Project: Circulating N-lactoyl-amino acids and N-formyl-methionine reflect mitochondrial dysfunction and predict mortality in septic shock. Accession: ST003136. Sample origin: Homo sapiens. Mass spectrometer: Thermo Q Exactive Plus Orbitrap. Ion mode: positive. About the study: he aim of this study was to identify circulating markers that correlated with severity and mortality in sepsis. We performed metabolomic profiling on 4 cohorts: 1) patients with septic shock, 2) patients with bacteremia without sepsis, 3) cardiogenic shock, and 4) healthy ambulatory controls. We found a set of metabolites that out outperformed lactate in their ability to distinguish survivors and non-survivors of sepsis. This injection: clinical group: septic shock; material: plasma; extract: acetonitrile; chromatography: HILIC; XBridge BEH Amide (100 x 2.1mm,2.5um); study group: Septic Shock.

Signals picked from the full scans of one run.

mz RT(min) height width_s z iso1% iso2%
658.066 3.72 1.5e5 24 - - -
660.063 3.72 1.4e5 15 - - -
128.046 3.72 1.4e5 14 - - -
505.048 3.72 1.3e5 12 - - -
158.081 3.72 1.3e5 15 - - -
230.047 3.72 1.3e5 26 - - -
296.149 3.72 1.2e5 5 - - -
452.045 3.72 1.1e5 15 - - -
662.061 3.72 1.1e5 15 - - -
449.107 3.72 1.1e5 5 - - -
873.076 3.72 1.1e5 21 - - -
307.129 3.72 9.8e4 6 - - -
79.672 3.72 9.8e4 21 - - -
656.069 3.72 8.8e4 15 - - -
603.064 3.72 7.7e4 26 - - -
234.041 3.72 6.9e4 22 - - -
664.057 3.72 6.8e4 14 - - -
108.081 3.72 6.7e4 7 - - -
273.076 3.72 6.7e4 6 - - -
480.213 3.72 6.1e4 12 - - -
256.154 3.72 6.0e4 7 - - -
316.096 3.72 5.8e4 7 - - -
365.550 3.72 5.5e4 25 - - -
449.048 3.72 5.4e4 21 - - -
343.041 3.72 4.7e4 14 - - -
184.097 3.72 4.6e4 11 - - -
313.085 3.74 7.0e5 6 1 13 -
144.066 3.74 6.3e5 16 1 11 -
593.333 3.74 6.0e5 7 1 36 -
114.055 3.74 2.7e5 19 - - -
76.039 3.74 2.6e5 14 - - -
159.076 3.74 2.6e5 11 - - -
224.092 3.74 2.5e5 5 - - -
335.124 3.74 2.2e5 15 - - -
471.176 3.74 2.1e5 6 - - -
262.032 3.74 2.0e5 5 - - -
235.108 3.74 2.0e5 11 - - -
124.039 3.74 1.5e5 22 - - -
596.250 3.74 1.4e5 6 1 52 -
141.066 3.74 1.3e5 16 - - -
